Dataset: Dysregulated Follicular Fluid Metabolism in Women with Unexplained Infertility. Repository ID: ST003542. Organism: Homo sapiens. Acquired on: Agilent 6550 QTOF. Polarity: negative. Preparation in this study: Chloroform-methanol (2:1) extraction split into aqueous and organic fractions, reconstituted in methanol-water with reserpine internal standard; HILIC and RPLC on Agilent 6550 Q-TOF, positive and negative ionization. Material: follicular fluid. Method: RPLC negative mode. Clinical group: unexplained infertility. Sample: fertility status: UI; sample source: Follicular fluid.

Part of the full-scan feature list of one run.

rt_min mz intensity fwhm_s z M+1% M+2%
5.54 379.1668 8.8e2 16 - - -
5.54 345.2255 8.6e2 66 - - -
5.54 310.1719 7.6e2 21 - - -
5.54 204.8235 6.1e2 18 - - -
5.58 330.9826 3.3e3 82 - - -
5.58 345.1463 1.4e3 32 - - -
5.58 487.0134 1.1e3 24 - - -
5.58 300.9967 1.1e3 33 - - -
5.58 451.0084 1.0e3 33 - - -
5.58 459.0136 9.3e2 16 - - -
5.58 186.8717 7.4e2 10 - - -
5.58 159.8567 6.0e2 8 - - -
5.58 212.8942 5.1e2 12 - - -
5.58 174.9988 5.0e2 10 - - -
5.58 515.2844 5.0e2 15 - - -
5.58 281.1414 4.8e2 12 - - -
5.61 412.9946 1.3e3 26 - - -
5.61 385.1598 1.0e3 9 - - -
5.61 294.9809 9.6e2 16 - - -
5.61 284.9922 8.7e2 22 - - -
5.61 312.9985 8.6e2 34 - - -
5.61 381.1709 8.2e2 13 - - -
5.61 424.1423 7.9e2 21 - - -
5.61 263.8497 6.2e2 48 - - -
5.61 563.0092 5.0e2 17 - - -
5.61 258.9197 4.5e2 16 - - -
5.63 334.9911 1.1e3 25 - - -
5.63 434.9944 9.8e2 15 - - -
5.63 323.1841 6.8e2 26 - - -
5.63 247.1697 5.1e2 21 - - -
5.63 405.1828 4.9e2 14 - - -
5.64 390.9940 1.4e3 27 - - -
5.64 338.9948 1.3e3 25 - - -
5.64 179.8401 1.1e3 112 - - -
5.64 258.9949 9.9e2 10 - - -
5.64 479.0005 9.7e2 11 - - -
5.64 308.9909 9.4e2 10 - - -
5.64 443.0101 9.2e2 8 - - -
5.64 220.8484 8.3e2 12 - - -
5.64 331.1446 5.1e2 10 - - -
5.66 429.0040 1.1e3 13 - - -
5.66 162.9990 1.0e3 61 - - -
5.66 472.1716 9.3e2 21 - - -
5.66 328.2157 7.9e2 12 - - -
5.66 339.1787 7.8e2 37 - - -
5.66 503.0063 7.6e2 32 - - -
5.66 208.9845 7.5e2 74 - - -
5.66 297.1691 6.3e2 24 - - -
5.66 583.3570 5.7e2 5 - - -
5.66 529.0145 5.6e2 10 - - -
5.66 198.9999 5.1e2 11 - - -
5.66 202.9228 4.7e2 11 - - -
5.68 264.9902 1.6e3 44 - - -
5.68 260.9904 9.4e2 28 - - -
5.68 619.3328 7.8e2 6 - - -
5.68 525.0180 7.4e2 12 - - -
5.68 497.0158 7.3e2 10 - - -
5.68 209.0026 5.1e2 27 - - -
5.69 194.0800 1.2e3 34 - - -
5.69 366.9920 1.1e3 23 - - -
5.69 386.9996 9.6e2 6 - - -
5.69 128.9956 6.0e2 97 - - -
5.69 143.1054 5.5e2 12 - - -
5.71 132.8840 3.1e3 57 - - -
5.71 282.9819 1.5e3 14 - - -
5.71 298.9914 1.4e3 78 - - -
5.71 360.9917 1.3e3 12 - - -
5.71 276.9921 1.3e3 12 - - -
5.71 262.9915 1.1e3 13 - - -
5.71 370.9978 1.0e3 15 - - -
5.71 397.1711 9.7e2 54 - - -
5.71 210.8968 9.6e2 121 - - -
5.71 456.9963 9.3e2 28 - - -
5.71 196.9851 8.3e2 46 - - -
5.71 473.1823 6.6e2 22 - - -
5.71 537.0028 6.5e2 17 - - -
5.71 539.0317 5.9e2 14 - - -
5.71 391.1803 5.9e2 26 - - -
5.71 531.0474 4.8e2 14 - - -
5.75 350.9934 1.3e3 56 - - -
5.75 426.9994 1.0e3 20 - - -
5.75 240.9871 1.0e3 19 - - -
5.75 274.9904 9.3e2 16 - - -
5.75 329.1513 7.9e2 15 - - -
5.75 245.0007 6.8e2 22 - - -
5.81 280.9812 1.6e3 26 - - -
5.81 300.9911 1.5e3 16 - - -
5.81 443.0011 1.0e3 23 - - -
5.81 249.1844 1.0e3 23 - - -
5.81 431.1447 9.7e2 31 - - -
5.81 489.0091 9.0e2 26 - - -
5.81 169.1217 8.8e2 19 - - -
5.81 351.1261 7.5e2 35 - - -
5.81 206.9957 7.1e2 11 - - -
5.81 527.0190 7.0e2 18 - - -
5.81 311.1838 6.5e2 34 - - -
5.81 299.1847 4.7e2 14 - - -
5.85 193.1575 1.0e3 18 - - -
5.85 539.0021 7.0e2 13 - - -
5.85 178.0596 5.1e2 21 - - -
5.85 561.0126 4.8e2 16 - - -
5.87 385.1681 1.1e3 38 - - -
5.87 463.0100 1.1e3 49 - - -
5.87 347.2206 1.1e3 33 - - -
5.87 348.1908 8.4e2 18 - - -
5.87 531.0107 7.3e2 21 - - -
5.87 551.0016 6.5e2 14 - - -
5.87 545.0304 6.4e2 8 - - -
5.87 567.0137 5.4e2 12 - - -
5.87 463.2075 5.3e2 21 - - -
5.87 218.9314 4.7e2 16 - - -
5.88 221.1522 2.9e3 36 - - -
5.88 354.9908 1.5e3 27 - - -
5.88 364.9961 1.1e3 31 - - -
5.88 154.9912 1.1e3 62 - - -
5.88 426.1147 9.5e2 5 - - -
5.88 256.9848 8.8e2 61 - - -
5.88 243.1588 8.6e2 26 - - -
5.88 294.9873 8.5e2 22 - - -
5.88 483.1666 6.3e2 11 - - -
5.90 365.1977 1.5e3 13 - - -
5.90 384.9886 1.2e3 22 - - -
5.90 279.1577 1.1e3 43 - - -
5.90 365.1433 9.8e2 15 - - -
5.90 246.9939 9.4e2 17 - - -
5.90 349.1106 9.2e2 21 - - -
5.90 429.1937 7.5e2 30 - - -
5.90 395.1678 5.3e2 11 - - -
5.90 130.9234 4.8e2 39 - - -
5.93 435.0000 1.3e3 21 - - -
5.93 404.9990 1.3e3 30 - - -
5.93 547.1985 1.2e3 21 - - -
5.93 272.9954 1.1e3 50 - - -
5.93 465.0017 1.1e3 29 - - -
5.93 288.9922 9.5e2 19 - - -
5.93 343.2100 8.6e2 61 - - -
5.93 423.1673 8.5e2 13 - - -
5.93 222.8504 7.0e2 12 - - -
5.93 268.7994 7.0e2 24 - - -
5.93 447.2189 5.7e2 12 - - -
5.93 126.9030 3.8e2 12 - - -
5.99 136.8898 2.9e3 270 - - -
5.99 280.9874 1.7e3 25 - - -
5.99 381.1778 1.4e3 35 - - -
5.99 408.9890 1.4e3 10 - - -
5.99 150.8612 1.3e3 84 - - -
5.99 501.0064 1.1e3 19 - - -
5.99 513.0086 9.7e2 42 - - -
5.99 200.9982 7.2e2 33 - - -
5.99 393.1926 6.8e2 13 - - -
5.99 156.9548 5.9e2 14 - - -
5.99 438.1389 4.9e2 10 - - -
5.99 257.1298 4.5e2 12 - - -
6.02 467.0052 1.2e3 23 - - -
6.02 266.1010 9.8e2 38 - - -
6.02 274.9931 9.6e2 20 - - -
6.02 188.9969 7.4e2 13 - - -
6.03 304.9847 2.1e3 53 - - -
6.03 370.1624 1.9e3 14 - - -
6.03 330.2335 1.8e3 38 - - -
6.03 135.8930 1.4e3 85 - - -
6.03 306.9924 1.3e3 37 - - -
6.03 313.1460 8.3e2 54 - - -
6.03 525.0172 8.1e2 16 - - -
6.03 432.2153 7.5e2 10 - - -
6.03 208.9855 7.0e2 20 - - -
6.03 388.1846 6.9e2 6 - - -
6.03 256.7663 5.1e2 45 - - -
6.05 525.2154 2.3e3 24 1 37 49
6.05 390.9945 1.6e3 15 - - -
6.05 437.0069 1.2e3 63 - - -
6.05 282.9869 1.2e3 12 - - -
6.05 178.8802 4.6e2 13 - - -
6.07 382.9979 1.5e3 50 - - -
6.07 410.9935 1.2e3 49 - - -
6.07 507.0002 9.6e2 25 - - -
6.07 328.2187 8.1e2 31 - - -
6.07 549.0072 7.3e2 13 - - -
6.07 468.1950 6.9e2 20 - - -
6.07 443.2188 6.5e2 13 - - -
6.07 174.9988 6.1e2 11 - - -
6.07 350.2077 6.0e2 15 - - -
6.07 575.0249 4.7e2 25 - - -
6.08 409.1675 2.7e3 30 - - -
6.08 216.9885 1.4e3 71 - - -
6.08 412.9934 1.4e3 15 - - -
6.08 579.0019 1.1e3 21 - - -
6.08 453.1310 1.1e3 46 - - -
6.08 439.2265 9.4e2 12 - - -
6.08 529.0112 7.3e2 16 - - -
6.08 581.0000 6.8e2 7 - - -
6.08 583.0118 5.8e2 7 - - -
6.10 296.9942 1.2e3 16 - - -
6.10 477.0536 1.2e3 23 - - -
6.10 258.9950 1.1e3 12 - - -
6.10 577.0000 1.0e3 16 - - -
6.10 212.9973 7.8e2 26 - - -
6.10 497.1777 7.4e2 8 - - -
6.10 173.8375 7.1e2 41 - - -
6.10 386.1779 6.1e2 14 - - -
6.14 116.9266 1.8e3 426 - - -
6.14 387.1861 1.2e3 46 - - -
6.14 457.0016 1.1e3 19 - - -
6.14 439.1337 1.1e3 21 - - -
6.14 533.0067 8.4e2 31 - - -
6.14 428.1176 6.5e2 14 - - -
6.14 385.2121 6.3e2 13 - - -
6.14 501.2803 5.2e2 10 - - -
6.14 110.9753 5.0e2 24 - - -
6.18 491.2518 1.8e3 19 - - -
6.18 364.9915 1.4e3 41 - - -
6.18 282.9786 1.2e3 8 - - -
6.18 381.1728 1.1e3 25 - - -
6.18 268.9821 1.1e3 6 - - -
6.18 541.0147 1.1e3 36 - - -
6.18 485.0687 8.7e2 16 - - -
6.18 176.9269 6.8e2 12 - - -
6.18 267.1025 6.1e2 45 - - -
6.18 393.1859 6.0e2 10 - - -
6.18 597.0229 5.8e2 11 - - -
6.20 248.9918 1.2e3 108 - - -
6.20 332.9887 1.2e3 25 - - -
6.20 229.0065 1.1e3 25 - - -
6.20 184.8743 1.0e3 14 - - -
6.20 171.1373 1.0e3 19 - - -
6.20 561.0187 7.9e2 14 - - -
6.20 555.0212 7.6e2 25 - - -
6.20 401.1965 6.8e2 26 - - -
6.20 277.1793 6.3e2 15 - - -
6.20 434.1954 5.8e2 22 - - -
6.21 249.1508 3.0e3 55 - - -
6.21 483.0126 1.9e3 12 - - -
6.21 192.8901 1.5e3 167 - - -
6.21 366.1914 1.2e3 27 - - -
6.21 438.9952 1.1e3 9 - - -
6.21 482.1664 9.7e2 87 - - -
6.21 169.0077 7.9e2 7 - - -
6.21 208.9333 5.0e2 8 - - -
6.23 345.2021 2.8e3 26 - - -
6.23 239.1632 1.8e3 38 - - -
6.23 314.9870 1.6e3 43 - - -
6.23 382.9936 1.4e3 11 - - -
6.23 479.0086 1.2e3 35 - - -
6.23 276.9901 1.2e3 56 - - -
6.23 350.8510 9.5e2 27 - - -
6.23 154.9893 8.7e2 4 - - -
6.23 250.9944 8.6e2 28 - - -
6.23 222.9942 7.1e2 21 - - -
6.23 471.1547 6.4e2 12 - - -
6.23 434.2359 5.9e2 14 - - -
6.23 301.1993 5.1e2 12 - - -
6.25 316.9855 2.0e3 29 - - -
6.25 446.9996 1.6e3 37 - - -
6.25 392.9966 1.5e3 15 - - -
6.25 465.0037 1.3e3 12 - - -
6.25 283.0003 1.1e3 11 - - -
6.25 493.2370 1.1e3 9 - - -
6.25 483.0745 9.9e2 32 - - -
6.25 389.1827 7.4e2 33 - - -
6.25 573.0139 7.2e2 14 - - -
6.25 112.9042 6.6e2 8 - - -
6.25 428.1141 6.2e2 6 - - -
6.25 501.2869 4.8e2 7 - - -
6.26 292.9859 1.8e3 56 - - -
6.26 370.9946 1.4e3 35 - - -
6.26 537.0113 1.3e3 33 - - -
6.26 417.2106 1.1e3 10 - - -
6.26 337.1667 8.9e2 24 - - -
6.26 246.9032 8.4e2 27 - - -
6.26 197.0025 7.3e2 5 - - -
6.28 435.0012 1.8e3 15 - - -
6.28 284.9950 1.3e3 46 - - -
6.28 262.9940 1.2e3 31 - - -
6.28 497.0118 1.2e3 29 - - -
6.28 294.9815 1.2e3 12 - - -
6.28 509.0082 1.2e3 13 - - -
6.28 244.9868 1.1e3 21 - - -
6.28 315.1769 1.0e3 29 - - -
6.28 258.9898 8.9e2 12 - - -
6.28 220.8494 8.8e2 33 - - -
6.28 309.1716 7.7e2 14 - - -
6.28 335.1520 7.4e2 43 - - -
6.30 423.0000 1.9e3 58 - - -
6.30 318.9938 1.7e3 8 - - -
6.30 420.9947 1.6e3 28 - - -
6.30 150.8604 1.4e3 10 - - -
6.30 347.1983 9.5e2 10 - - -
6.30 238.9933 8.5e2 38 - - -
6.30 348.8544 7.7e2 23 - - -
6.30 164.9948 7.3e2 19 - - -
6.30 601.0041 6.9e2 9 - - -
6.30 284.0924 6.5e2 15 - - -
6.30 585.0160 6.1e2 28 - - -
6.30 283.1894 4.8e2 43 - - -
6.33 327.2143 3.1e3 82 - - -
6.33 300.9924 1.3e3 34 - - -
6.33 464.9979 1.3e3 11 - - -
6.33 523.0060 1.2e3 19 - - -
6.33 417.2040 8.8e2 22 - - -
6.33 441.2414 7.0e2 30 - - -
6.33 434.1913 6.0e2 19 - - -
6.33 620.2977 5.6e2 11 - - -
6.33 611.0237 5.4e2 14 - - -
6.33 461.9114 4.8e2 14 - - -
6.37 495.0098 1.5e3 55 - - -
6.37 246.9966 1.4e3 27 - - -
6.37 236.9907 1.3e3 27 - - -
6.37 459.1423 1.1e3 25 - - -
6.37 525.0099 1.1e3 15 - - -
6.37 144.9899 6.3e2 33 - - -
6.39 388.9889 1.8e3 50 - - -
6.39 484.9986 1.5e3 14 - - -
6.39 282.9873 1.4e3 10 - - -
6.39 479.0070 1.3e3 12 - - -
6.39 312.9949 1.3e3 48 - - -
6.39 229.0061 1.1e3 5 - - -
6.39 256.9832 9.3e2 13 - - -
6.39 479.0574 9.3e2 17 - - -
6.39 561.0104 9.1e2 10 - - -
6.39 207.0070 7.9e2 69 - - -
6.39 307.1845 6.7e2 10 - - -
6.39 299.1851 5.5e2 23 - - -
6.41 481.1624 2.7e3 92 - - -
6.41 465.2422 1.1e3 24 - - -
6.41 312.8812 9.2e2 36 - - -
6.41 197.1507 7.6e2 10 - - -
6.41 188.9949 6.3e2 21 - - -
6.41 176.8858 6.0e2 21 - - -
6.42 375.2396 1.8e3 14 - - -
6.42 190.8899 1.7e3 146 - - -
6.42 226.8664 1.6e3 134 - - -
6.42 391.2329 1.5e3 12 - - -
6.42 458.9929 1.5e3 22 - - -
6.42 439.1327 1.3e3 28 - - -
6.42 451.1688 1.1e3 18 - - -
6.42 206.9877 9.7e2 53 - - -
6.42 328.2189 8.8e2 19 - - -
6.42 175.8375 7.8e2 118 - - -
6.42 230.8618 7.4e2 14 - - -
6.42 142.9474 7.3e2 19 - - -
6.42 266.1025 6.5e2 12 - - -
6.42 501.2736 6.1e2 16 - - -
6.42 178.8824 4.9e2 24 - - -
6.42 267.1920 4.5e2 12 - - -
6.44 311.1853 2.7e3 23 - - -
6.44 437.0042 1.7e3 17 - - -
6.44 233.1527 1.2e3 67 - - -
6.44 565.0109 9.5e2 24 - - -
6.44 376.2230 9.4e2 30 - - -
6.44 294.9882 8.6e2 14 - - -
6.44 437.1994 7.5e2 26 - - -
6.44 307.1875 7.0e2 14 - - -
6.44 165.8360 6.8e2 21 - - -
6.44 130.9242 5.4e2 26 - - -
6.46 543.0160 1.2e3 10 - - -
6.47 330.9893 1.8e3 14 - - -
6.47 545.0183 1.4e3 34 - - -
6.47 571.0109 8.0e2 23 - - -
6.47 416.2115 7.1e2 8 - - -
6.47 132.9908 6.2e2 12 - - -
6.47 428.2129 5.5e2 11 - - -
6.47 471.1595 4.9e2 12 - - -
6.49 449.1702 2.4e3 31 1 37 -
6.49 394.9901 2.1e3 80 - - -
6.49 388.9831 2.0e3 10 - - -
6.49 351.1842 6.3e2 13 - - -
6.49 339.1739 6.2e2 10 - - -
6.49 359.1570 4.4e2 11 - - -
6.53 322.9925 2.0e3 93 - - -
6.53 371.1718 2.0e3 53 - - -
6.53 442.9986 1.5e3 42 - - -
6.53 344.9912 1.4e3 62 - - -
6.53 418.1993 1.3e3 30 - - -
6.53 479.1702 1.2e3 34 - - -
6.53 581.0051 1.0e3 24 - - -
6.53 202.9230 5.6e2 31 - - -
6.57 340.9916 1.9e3 56 - - -
6.57 383.1731 1.8e3 12 - - -
6.57 246.9943 1.2e3 10 - - -
6.57 429.1295 9.2e2 54 - - -
6.57 472.1705 7.6e2 26 - - -
6.57 609.0145 6.8e2 10 - - -
6.57 513.2540 6.0e2 15 - - -
6.57 384.1900 5.9e2 45 - - -
6.61 431.2247 2.5e3 22 - - -
6.61 356.9922 2.4e3 85 - - -
6.61 354.9874 2.2e3 45 - - -
6.61 424.1527 1.3e3 25 - - -
6.61 159.8445 1.3e3 123 - - -
6.61 483.1610 1.1e3 62 - - -
6.61 222.9981 1.0e3 33 - - -
6.61 361.1707 6.9e2 20 - - -
6.61 479.0725 6.6e2 14 - - -
6.62 370.9896 1.8e3 14 - - -
6.62 463.0032 1.7e3 11 - - -
6.62 325.2003 1.5e3 27 - - -
6.62 420.2435 1.3e3 41 - - -
6.62 545.0137 1.2e3 5 - - -
6.62 309.1729 1.2e3 14 - - -
6.62 325.1476 1.1e3 58 - - -
